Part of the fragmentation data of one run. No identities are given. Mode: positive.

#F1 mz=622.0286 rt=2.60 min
strong (>30%): 622.029
medium (5-30%): 413.975 540.003
weak (<5%): 212.908 230.925 246.933 247.931 248.922 292.918 309.946 329.964 333.927 337.105 349.982 393.965 437.841 477.980 478.988 514.073 558.049 559.007 577.757

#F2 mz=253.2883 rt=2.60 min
strong (>30%): 234.953
medium (5-30%): 85.102 99.986 102.066 165.124 198.933 206.064 219.208 229.995 235.953 236.075 236.953 239.930
weak (<5%): 203.020

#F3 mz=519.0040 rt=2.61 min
strong (>30%): 507.497 507.997
medium (5-30%): 129.049 170.971 252.899 321.991 341.939 342.828 413.934 420.991 433.487 440.669 489.478 490.355 492.988 496.843 498.497 499.147 508.505 509.971 513.156 516.512

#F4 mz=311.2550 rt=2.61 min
strong (>30%): 95.088 211.250 221.050 239.149 252.945 261.909 267.179 294.790 294.917 309.233
medium (5-30%): 156.092 264.733 293.834 309.119

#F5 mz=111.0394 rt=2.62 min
strong (>30%): 79.017 88.022 97.028 99.015 100.030 109.039
medium (5-30%): 98.984

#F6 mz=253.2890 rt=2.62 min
strong (>30%): 216.940 234.952 236.950
medium (5-30%): 85.099 99.118 100.118 114.136 139.108 142.165 173.010 180.916 182.102 198.231 198.936 217.042 219.015 229.986 232.017 235.043 235.944

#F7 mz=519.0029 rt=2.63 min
strong (>30%): 498.498 507.499
medium (5-30%): 113.129 317.228 331.007 361.932 366.234 366.914 411.907 434.801 436.788 442.996 456.276 480.871 498.980 508.000 517.320
weak (<5%): 501.160 509.233 510.365

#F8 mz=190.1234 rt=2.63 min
strong (>30%): 95.086 143.995 150.049 152.968 170.963 174.077

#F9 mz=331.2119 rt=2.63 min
strong (>30%): 134.038 261.129 300.900 329.193 331.214
medium (5-30%): 129.048 133.015 243.869 253.935 268.198 279.911 294.923 299.904 309.099 322.877

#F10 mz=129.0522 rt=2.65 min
strong (>30%): 129.053
medium (5-30%): 112.021

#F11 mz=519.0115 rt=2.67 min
strong (>30%): 507.501
medium (5-30%): 212.911 246.181 266.913 310.853 340.925 352.213 368.871 381.851 383.287 413.924 429.939 451.493 463.028 480.575 498.495 498.587 499.007 508.007 508.501 509.491 516.509

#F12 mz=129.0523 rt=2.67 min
strong (>30%): 129.055
medium (5-30%): 92.941 93.957

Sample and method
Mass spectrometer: maXis
Run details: method: C18 reverse phase, ESI positive, maXis; run type: pooled QC
Title: Shiseido skin samples
